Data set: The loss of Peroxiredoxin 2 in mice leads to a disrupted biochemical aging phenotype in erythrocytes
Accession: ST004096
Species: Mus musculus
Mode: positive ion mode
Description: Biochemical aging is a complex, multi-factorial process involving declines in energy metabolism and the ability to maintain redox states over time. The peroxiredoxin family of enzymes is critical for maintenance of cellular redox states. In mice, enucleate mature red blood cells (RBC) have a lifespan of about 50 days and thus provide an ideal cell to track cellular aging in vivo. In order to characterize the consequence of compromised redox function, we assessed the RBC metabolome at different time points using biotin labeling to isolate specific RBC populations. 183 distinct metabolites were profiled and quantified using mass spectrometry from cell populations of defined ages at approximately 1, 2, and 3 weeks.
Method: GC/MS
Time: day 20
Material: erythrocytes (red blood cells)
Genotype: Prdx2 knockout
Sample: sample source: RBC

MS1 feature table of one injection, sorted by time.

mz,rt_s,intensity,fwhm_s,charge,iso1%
119.3,745,1.2e5,2,-,-
106.1,745,1.2e5,1,-,-
56.1,745,1.1e5,1,-,-
89.5,745,8.7e4,2,-,-
79.1,745,7.6e4,2,-,-
120.1,745,7.0e4,1,-,-
67.1,745,6.8e4,1,-,-
103.0,745,6.2e4,2,-,-
340.9,745,6.5e4,1,-,-
76.0,745,6.3e4,1,-,-
70.2,745,6.0e4,1,-,-
117.3,745,6.5e4,2,-,-
128.9,746,6.2e4,2,-,-
191.1,746,1.0e5,1,-,-
76.1,747,5.9e4,1,-,-
191.1,747,8.1e4,2,-,-
72.1,747,6.1e4,2,-,-
281.1,748,1.8e5,2,-,-
221.1,748,9.0e4,1,-,-
300.3,748,9.0e4,1,-,-
355.1,748,6.9e4,1,1,37
240.2,749,6.4e4,3,-,-
209.1,749,1.1e5,4,-,-
315.2,750,6.3e4,1,-,-
67.2,750,5.7e4,1,-,-
216.9,750,7.0e4,3,-,-
204.1,750,2.2e5,1,-,-
217.3,750,1.5e5,1,1,17
206.3,750,1.3e5,5,-,-
205.1,750,1.1e5,1,-,-
149.1,750,6.5e4,4,-,-
132.5,751,7.4e4,2,-,-
146.1,751,6.1e4,3,-,-
117.4,752,6.3e4,2,-,-
74.1,752,9.6e4,6,-,-
66.1,753,5.8e4,1,-,-
135.0,754,5.8e4,3,-,-
190.8,754,7.5e4,2,-,-
72.4,754,6.9e4,2,-,-
191.1,754,8.8e4,3,-,-
205.4,754,5.7e4,3,-,-
204.2,754,1.6e5,1,-,-
299.2,754,1.6e5,3,-,-
96.1,754,9.6e4,2,-,-
57.1,754,9.2e4,1,-,-
56.2,754,8.4e4,2,-,-
111.2,754,7.9e4,1,-,-
54.3,754,7.2e4,2,-,-
128.9,754,6.9e4,3,-,-
193.0,754,6.7e4,4,-,-
83.1,754,6.5e4,2,-,-
110.4,754,5.8e4,1,-,-
209.2,755,8.7e4,5,-,-
300.2,755,7.4e4,2,-,-
149.1,755,6.9e4,3,-,-
116.8,755,1.9e5,2,-,-
133.1,755,1.4e5,4,-,-
177.2,755,8.0e4,2,-,-
132.3,755,7.6e4,2,-,-
190.3,755,6.4e4,1,-,-
205.2,755,6.0e4,2,-,-
103.0,755,5.7e4,1,-,-
67.2,755,2.6e5,1,-,-
117.1,755,2.6e5,1,-,-
93.1,755,2.5e5,1,-,-
91.1,755,2.3e5,1,-,-
80.1,755,2.2e5,1,-,-
55.1,755,1.9e5,2,-,-
129.2,755,1.8e5,1,1,14
74.2,755,1.7e5,1,-,-
119.1,755,1.6e5,1,-,-
106.2,755,1.6e5,1,-,-
81.1,755,1.3e5,1,-,-
78.1,755,1.3e5,2,-,-
94.1,755,1.2e5,2,-,-
105.1,755,1.2e5,1,-,-
150.2,755,1.1e5,2,1,19
148.1,755,9.4e4,3,-,-
107.2,755,9.2e4,1,-,-
120.1,755,9.2e4,1,-,-
135.1,755,9.2e4,2,-,-
69.1,755,9.0e4,3,-,-
95.0,755,8.2e4,2,-,-
121.2,755,7.1e4,2,-,-
134.2,755,6.9e4,1,-,-
115.8,755,6.2e4,2,-,-
77.0,756,2.1e5,1,-,-
131.0,756,9.4e4,1,-,-
92.1,756,9.2e4,2,-,-
76.1,756,8.7e4,1,-,-
118.1,756,7.5e4,1,-,-
104.4,756,6.0e4,2,-,-
221.2,756,6.0e4,2,-,-
258.2,757,1.6e5,1,1,24
206.3,757,1.0e5,3,-,-
120.1,757,6.2e4,1,-,-
146.4,758,7.5e4,3,-,-
282.1,758,7.0e4,4,-,-
129.1,759,8.2e4,2,-,-
81.2,759,6.0e4,1,-,-
60.2,759,5.7e4,1,-,-
56.2,759,1.5e5,1,-,-
57.1,759,9.0e4,1,-,-
280.7,759,6.0e4,3,-,-
95.2,759,8.0e4,1,-,-
205.0,760,7.3e4,2,-,-
96.9,760,6.8e4,2,-,-
72.3,760,1.0e5,8,-,-
93.1,760,1.3e5,2,-,-
221.1,761,6.6e4,2,-,-
117.1,761,5.9e4,3,-,-
74.1,761,7.5e4,4,-,-
282.2,761,6.4e4,3,-,-
193.0,762,5.9e4,1,-,-
205.5,762,7.1e4,2,-,-
204.2,762,6.0e4,1,-,-
299.1,763,1.2e5,6,-,-
217.2,763,7.2e4,2,-,-
318.1,763,6.3e4,1,-,-
191.1,763,9.0e4,3,-,-
76.1,763,6.2e4,3,-,-
129.0,764,7.9e4,2,-,-
117.1,764,6.9e4,2,-,-
211.2,764,5.8e4,1,-,-
341.0,765,5.9e4,2,-,-
299.3,765,1.1e5,1,-,-
145.3,765,5.9e4,3,-,-
149.2,765,5.9e4,3,-,-
280.8,765,6.4e4,1,-,-
74.3,767,7.5e4,2,-,-
341.2,767,6.1e4,2,-,-
355.0,767,7.1e4,2,-,-
206.3,768,9.6e4,1,-,-
299.2,768,1.4e5,1,-,-
209.1,768,1.1e5,3,-,-
129.2,768,6.9e4,1,-,-
280.7,768,5.8e4,1,-,-
205.7,769,1.1e5,1,-,-
132.2,769,7.4e4,2,-,-
217.4,770,6.2e4,1,-,-
93.0,770,1.1e5,1,-,-
74.6,771,1.3e5,1,-,-
146.5,771,8.8e4,4,-,-
194.0,771,5.9e4,1,-,-
133.1,771,9.9e4,4,-,-
205.2,771,9.2e4,1,-,-
341.0,771,7.2e4,2,-,-
218.3,771,6.5e4,2,-,-
265.0,771,5.7e4,1,-,-
282.2,773,7.3e4,2,-,-
221.1,773,1.1e5,1,-,-
281.1,773,1.8e5,8,-,-
355.0,773,7.4e4,1,1,27
193.1,774,7.0e4,5,-,-
128.9,774,8.4e4,3,-,-
299.3,774,7.6e4,2,-,-
93.0,774,7.5e4,1,-,-
149.1,775,6.5e4,1,-,-
133.0,775,1.2e5,1,-,-
129.0,776,7.3e4,2,-,-
55.2,776,7.3e4,1,-,-
342.2,777,6.0e4,2,-,-
96.1,777,1.1e5,2,-,-
74.1,777,8.5e4,12,-,-
221.2,777,6.7e4,3,-,-
299.3,777,1.2e5,2,-,-
95.0,777,7.6e4,1,-,-
325.1,777,7.1e4,1,-,-
132.3,777,6.3e4,1,-,-
117.1,777,6.1e4,2,-,-
146.0,778,7.7e4,2,-,-
283.3,778,5.9e4,3,-,-
204.7,780,6.1e4,3,-,-
95.1,780,6.6e4,2,-,-
206.3,781,9.1e4,8,-,-
146.6,781,9.3e4,2,-,-
193.1,781,6.6e4,3,-,-
72.3,783,1.1e5,2,-,-
134.2,784,1.8e5,1,-,-
69.1,784,1.7e5,1,-,-
119.0,784,1.6e5,1,-,-
67.0,784,1.2e5,1,-,-
103.0,784,8.4e4,1,-,-
120.2,784,7.5e4,1,-,-
115.0,784,6.2e4,1,-,-
78.1,784,1.7e5,2,-,-
77.0,784,1.6e5,1,-,-
117.1,784,1.6e5,1,-,-
85.2,784,1.4e5,1,-,-
70.2,784,1.2e5,1,-,-
106.2,784,1.1e5,1,-,-
79.0,784,1.1e5,1,-,-
56.1,784,1.0e5,1,-,-
65.1,784,9.0e4,2,-,-
97.2,784,7.3e4,1,-,-
83.2,784,7.2e4,2,-,-
221.2,784,7.1e4,3,-,-
95.1,784,6.7e4,1,-,-
206.6,784,2.4e5,2,-,-
95.9,785,1.0e5,3,-,-
